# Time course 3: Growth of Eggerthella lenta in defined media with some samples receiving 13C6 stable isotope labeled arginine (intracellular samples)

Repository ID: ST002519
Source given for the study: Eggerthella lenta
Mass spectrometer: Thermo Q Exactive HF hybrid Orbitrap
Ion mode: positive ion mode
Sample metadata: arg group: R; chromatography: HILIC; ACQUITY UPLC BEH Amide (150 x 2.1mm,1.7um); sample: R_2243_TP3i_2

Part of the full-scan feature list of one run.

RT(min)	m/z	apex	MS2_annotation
1.23	98.5121	3.7e6
1.23	154.1228	2.3e6	C9H16NO+
1.23	110.0202	1.8e6
1.23	200.9962	6.8e5
1.23	89.5068	6.7e5
1.25	255.0430	1.2e6
1.25	214.0165	7.6e5
1.26	259.0168	1.6e6
1.26	226.0166	1.3e6
1.26	114.0942	1.1e6
1.26	217.9903	1.0e6
1.27	312.0433	7.5e5
1.30	100.0758	3.0e6
1.31	141.9587	4.3e7
1.31	144.9823	2.5e7
1.34	146.9805	1.2e7
1.34	244.1911	1.0e7	C13H26NO3+
1.34	226.1805	6.6e6
1.34	250.9729	2.6e6
1.34	396.9032	1.0e6
1.34	289.2489	9.2e5
1.35	141.9588	4.4e7
1.35	100.0758	2.7e6
1.35	103.9559	2.5e6
1.36	114.0915	1.1e8	C6H12NO+
1.36	115.0948	7.2e6
1.36	227.1757	9.9e5
1.37	75.0999	1.3e6
1.38	223.1444	4.1e6
1.38	100.0758	2.7e6
1.38	212.1649	1.6e6
1.38	230.1754	1.5e6
1.38	182.1179	5.9e6
1.38	110.0202	8.2e5
1.44	158.0272	8.2e6
1.44	75.0999	1.2e6
1.46	100.0758	2.7e6
1.46	96.0445	8.3e5
1.47	141.9588	3.8e7
1.47	103.9557	2.2e6
1.47	102.1279	2.0e6	C6H16N+
1.48	144.9823	2.1e7
1.48	146.9805	9.4e6
1.48	75.0999	1.1e6
1.55	100.0758	3.0e6
1.58	102.1279	1.9e6	C6H16N+
1.58	223.9885	1.1e6
1.58	105.9539	8.6e5
1.59	187.1443	1.1e6
1.60	188.1284	1.6e6
1.61	170.1178	3.7e6	C9H16NO2+
1.61	114.0915	2.0e6	C6H12NO+
1.61	79.0213	7.3e5
1.62	298.3472	8.6e5
1.63	141.9588	3.9e7
1.64	195.1231	4.7e6
1.67	72.9372	7.9e5
1.71	141.9588	3.9e7
1.71	97.9689	8.6e6
1.71	158.0272	7.1e6
1.71	118.0653	4.7e6
1.71	103.9557	1.9e6
1.71	118.0864	1.3e6
1.71	304.3002	9.4e5
1.71	239.1492	1.3e6
1.71	123.0554	7.5e5
1.71	256.1758	7.3e5
1.76	139.0504	2.4e7	C6H7N2O2+
1.76	300.2021	7.6e5
1.77	121.0398	1.6e7	C6H5N2O+
1.77	256.3003	3.5e6
1.80	141.9588	3.4e7
1.86	100.0758	2.5e6
1.87	141.9588	3.4e7
1.87	144.9823	1.6e7
1.87	97.9689	7.4e6
1.87	146.9805	7.2e6
1.93	144.9823	1.5e7
1.93	100.0758	2.7e6
1.93	246.1525	2.3e6
1.93	103.9557	1.7e6
1.93	72.0809	9.6e5
1.93	114.0915	7.6e5	C6H12NO+
1.96	141.9588	3.0e7
1.96	230.2479	6.7e5
2.05	146.9805	7.0e6
2.07	299.9130	8.9e5
2.09	141.9588	2.7e7
2.09	199.9756	3.7e6
2.09	158.9490	1.1e6
2.10	304.2849	1.6e6	C17H38NO3+
2.15	130.1592	1.3e6
2.15	98.5121	1.1e6
2.18	141.9588	2.9e7
2.18	97.9689	6.3e6
2.20	158.0272	6.2e6
2.23	141.9588	2.8e7
2.23	100.0758	2.6e6
2.27	98.5124	7.5e5
2.30	100.0758	2.6e6
2.31	141.9588	2.8e7
2.31	144.9823	1.4e7
2.31	146.9805	5.9e6
2.37	158.0272	6.7e6
2.40	402.3583	6.6e5
2.42	103.9557	1.3e6
2.47	130.1592	5.9e6
2.47	304.2849	2.4e6	C17H38NO3+
2.48	144.9823	1.3e7
2.49	97.9689	5.4e6
2.58	100.0758	2.7e6
2.58	118.0864	1.2e6
2.58	72.0809	8.2e5
2.61	244.2638	1.4e6
2.64	141.9588	2.4e7
2.64	288.2900	6.6e5
2.65	144.9823	1.1e7
2.67	61.0399	2.0e6
2.70	160.9646	1.0e6
2.71	113.9638	2.6e6
2.71	61.0399	2.1e6
2.71	201.9913	8.5e5
2.74	158.0272	5.9e6
2.75	141.9588	2.3e7
2.75	244.2638	1.8e6
2.82	141.9588	2.3e7
2.82	97.9689	5.0e6
2.82	146.9805	4.6e6
2.83	113.9638	2.8e6
2.90	141.9588	2.3e7
2.90	329.3166	1.3e6
2.93	158.0272	6.7e6
2.93	97.9689	5.3e6
3.03	158.0272	5.9e6
3.03	103.9557	9.9e5
3.09	141.9588	2.3e7
3.09	144.9823	9.1e6
3.09	97.9689	4.9e6
3.18	158.0272	5.9e6
3.18	301.2853	2.8e6
3.20	138.0916	1.4e7	C8H12NO+
3.25	100.0758	2.9e6
3.26	141.9588	2.2e7
3.26	158.0272	5.8e6
3.36	158.0272	5.5e6
3.42	102.1278	1.7e6	C6H16N+
3.45	139.0504	3.1e6	C6H7N2O2+
3.46	141.9588	2.1e7
3.46	97.9689	4.7e6
3.50	158.0272	5.9e6
3.56	144.9823	8.1e6
3.56	146.9805	3.7e6
3.57	158.0272	5.8e6
3.57	100.0758	2.7e6
3.57	72.0809	7.5e5
3.57	142.0864	6.9e5
3.69	72.0809	7.3e5
3.69	141.9588	2.0e7
3.69	102.1279	7.1e5	C6H16N+
3.70	97.9689	4.3e6
3.73	118.1227	1.7e6	C6H16NO+
3.77	97.9689	4.1e6
3.78	146.9805	3.2e6
3.80	118.1227	6.2e6	C6H16NO+
3.81	144.9823	7.2e6
3.84	113.9638	2.4e6
3.87	97.9689	3.9e6
3.90	72.0809	7.2e5
3.91	141.9588	2.0e7
3.91	144.9823	7.1e6
3.91	158.0272	6.2e6
3.91	146.9805	3.2e6
4.01	146.9805	2.9e6
4.06	144.9823	6.7e6
4.07	141.9588	2.0e7
4.10	97.9689	4.4e6
4.15	97.9689	4.6e6
4.21	158.1178	2.1e6	C8H16NO2+
4.22	97.9689	5.5e6
4.22	331.2054	2.7e6	C16H31N2O3S+
4.23	141.9588	2.5e7
4.29	144.9823	6.2e6
4.29	69.0449	8.2e5
4.30	141.9588	2.6e7
4.30	100.0758	2.7e6
4.30	130.0865	9.4e5
4.30	72.0809	7.2e5
4.39	113.9638	3.3e6
4.43	141.9587	3.1e7
4.43	75.0999	6.7e5
4.44	144.9823	6.3e6
4.44	113.9638	3.5e6
4.45	158.0272	6.2e6
4.45	98.5121	7.9e5
4.46	72.0809	7.3e5
4.49	141.9588	3.2e7
4.49	75.0999	7.3e5
4.49	87.0918	6.7e5
4.50	72.9372	8.0e5
4.52	113.9638	3.8e6
4.56	105.0700	9.7e5	C8H9+
4.57	100.0758	2.7e6
4.61	118.0653	3.7e6
4.61	141.9587	3.2e7
4.61	100.0758	2.7e6
4.62	105.0700	1.5e6	C8H9+
4.62	72.9372	8.1e5
4.66	97.9689	7.4e6
4.66	98.5121	1.1e6
4.67	118.1227	1.3e6
4.72	113.9638	3.8e6
4.72	328.9157	2.2e6
4.73	141.9587	3.4e7
4.73	97.9689	7.3e6
4.73	118.1227	6.3e6
4.73	144.9823	5.8e6
4.73	159.9694	5.0e6
4.73	287.8891	4.7e6
4.73	197.1732	4.2e6
4.73	305.8997	9.1e5
4.73	181.9885	8.8e5
4.73	87.0918	6.8e5
4.77	114.0664	2.4e6
4.77	158.0272	6.5e6
4.78	100.0759	2.5e6
4.81	141.9588	3.3e7
4.83	98.5121	1.5e6
4.84	141.9587	3.2e7
4.85	268.1042	7.7e5	Adenosine, C10H13N5O4 [M+H]+
4.85	110.0201	6.6e5
4.87	72.0809	7.5e5
4.88	100.1121	9.0e5
4.89	118.0652	3.4e6
4.91	110.0201	7.5e5
4.92	144.9823	5.2e6
4.93	98.5121	1.8e6
4.93	72.9372	7.2e5
4.96	100.1121	2.0e7	C6H14N+
4.96	101.1156	1.3e6
4.96	87.0918	8.1e5
4.96	98.5121	2.0e6
4.96	178.1440	1.2e6
4.99	171.1493	7.2e5	C9H19N2O+
5.00	158.0272	6.5e6
5.03	89.0420	3.1e6	C4H9S+
5.04	106.0686	2.0e6	C4H12NS+
5.07	98.5121	2.0e6
5.07	106.0686	1.3e6	C4H12NS+
5.07	102.1278	9.1e5	C6H16N+
5.07	60.0446	7.4e5
5.08	214.0993	1.2e6
5.08	334.2227	6.5e5
5.10	104.1071	4.7e6	C5H14NO [M]+
5.11	110.0201	1.0e6
5.14	146.1177	7.6e6
5.14	100.0758	2.6e6
5.15	116.0707	9.7e5	C5H9NO2 [M+H]+
5.15	72.0809	8.0e5
5.16	124.0871	1.0e6	C6H10N3+
5.17	60.0446	7.9e5
5.18	302.1965	7.4e5
5.19	85.0761	9.5e6
5.20	158.0272	6.8e6
5.21	87.0918	8.6e5
5.24	158.1542	8.9e5
5.25	77.0390	7.0e5
5.27	60.0446	7.7e5
5.28	100.0758	2.7e6
5.30	60.0446	7.7e5
5.31	98.5121	1.8e6
5.33	110.0202	7.8e5
5.34	87.0918	9.7e5
5.35	124.0871	9.9e5	C6H10N3+
5.39	202.1804	2.7e6	4-Hydroxy-1-(2-hydroxyethyl)-2,2,6,6-tetramethylpiperidine, C11H23NO2 [M+H]+
5.44	113.9638	2.0e6
5.44	87.0918	9.7e5
5.44	72.0809	7.7e5
5.45	141.9588	1.6e7
5.45	97.9689	3.3e6
5.45	100.0758	2.7e6
5.52	121.0649	2.0e6	C8H9O+
5.52	138.0916	8.7e5	C8H12NO+
5.52	60.0446	7.2e5
5.52	72.0809	7.0e5
5.55	87.0918	9.8e5
5.58	118.0653	4.2e6
5.58	113.9638	1.7e6
5.61	98.5121	8.8e5
5.62	141.9588	1.2e7
5.62	144.9824	2.6e6
5.62	97.9689	2.6e6
5.62	116.0707	9.5e5	C5H9NO2 [M+H]+
5.64	88.0758	1.4e6	C4H10NO+
5.66	70.0653	1.1e6
5.66	112.0870	1.1e6	C5H10N3+
5.67	72.0809	7.9e5
5.70	185.1651	9.6e5	C10H21N2O+
5.71	118.0864	1.4e6
5.75	116.0708	9.4e5	C5H9NO2 [M+H]+
5.76	118.0653	4.2e6
5.77	222.1161	2.3e6
5.77	118.0864	1.3e6
5.83	141.9588	8.5e6
5.83	97.9689	1.9e6
5.83	162.1127	7.2e5	C7H16NO3+
5.87	275.1428	1.1e6	C12H23N2O3S+
5.88	235.1191	7.3e5	Cyclo(his-pro), C11H14N4O2 [M+H]+
5.97	158.0272	6.3e6
6.01	100.0758	2.4e6
6.02	102.1279	7.0e5	C6H16N+
6.03	77.0390	6.8e5
6.05	87.0918	1.5e6	C4H11N2+
6.11	141.9588	4.7e6
6.15	140.0900	7.5e5
6.16	243.1833	8.0e5
6.18	60.0559	2.3e6
6.18	116.0820	2.2e6
6.21	60.0559	1.1e7
6.23	60.0559	8.9e6
6.26	158.0272	6.9e6
6.28	76.0758	1.0e6
6.31	116.0708	9.1e5
6.31	77.0389	6.8e5
6.35	116.0707	7.8e5
6.40	77.0389	6.9e5
6.44	158.0272	6.2e6
6.44	164.1284	5.7e6	C7H18NO3+
6.45	100.0758	2.2e6
6.46	72.0809	7.4e5
6.53	150.1127	8.4e5
6.55	116.0707	8.9e5
6.57	87.0918	2.1e6	C4H11N2+
6.57	75.0999	8.3e5
6.63	214.0803	1.1e6
6.66	102.1279	8.0e5	C6H16N+
6.67	75.0999	8.7e5
6.72	116.0707	9.0e5
6.79	188.0708	3.6e6
6.82	166.0864	4.5e7	C9H12NO2+
6.82	120.0809	1.4e7	C8H10N+
6.82	241.9983	2.1e6
6.82	103.0543	9.5e5
6.83	158.0272	5.9e6
6.86	122.9246	1.0e7
6.86	252.0458	5.6e6
6.86	206.8861	1.5e6
6.86	290.8475	1.3e6
6.90	116.0708	9.2e5
6.90	132.1020	8.0e6
6.94	214.0993	9.4e5
6.94	208.0140	7.6e5
6.95	132.1020	1.2e8
6.95	133.1053	8.2e6
6.95	87.0999	1.7e6
6.97	106.0864	3.2e6	Diethanolamine, C4H11NO2 [M+H]+
6.98	72.0809	7.3e5
7.01	158.0272	5.3e6
7.11	158.0272	5.0e6
7.12	72.0809	6.6e5
7.13	132.1021	3.7e7	C6H14NO2+
7.13	133.1054	2.5e6
7.14	118.0864	1.1e7
7.14	116.0708	1.2e6
7.15	115.0868	5.2e6	C5H11N2O+
7.28	214.0851	1.3e6
7.36	150.0585	1.1e7	Methionine, C5H11NO2S [M+H]+
7.36	133.0320	2.2e6	C5H9O2S+
7.47	144.9823	6.6e5
7.55	146.0926	1.1e6	C5H12N3O2+
7.62	115.0869	1.1e6	C5H11N2O+
7.62	132.1133	7.3e5
7.64	70.0653	2.9e6
7.64	100.0759	8.5e5
7.66	117.0743	4.8e6
7.66	132.1022	2.7e6
7.66	70.0653	2.7e6
7.68	226.9518	2.4e6
7.69	72.0809	4.6e6
7.69	162.0504	1.5e6
7.69	90.9768	1.3e6
7.69	236.0719	1.1e6
7.69	165.1316	7.3e5
7.70	116.0707	1.3e8
7.70	70.0653	5.0e6
7.70	158.0927	9.5e5
7.71	118.0863	2.0e7
7.71	72.0809	5.0e6
7.71	160.0347	3.3e6
7.72	116.0708	1.2e8
7.77	214.1018	1.0e6
7.78	214.0993	9.4e5
7.79	77.0389	7.0e5
7.80	158.0272	6.0e6
7.80	87.0918	7.8e5
7.82	100.0759	1.8e6
7.85	122.0813	4.4e6
7.86	77.0389	6.6e5
7.99	77.0389	6.9e5
8.00	141.0006	2.7e6
8.00	152.0708	1.1e6	C8H10NO2+
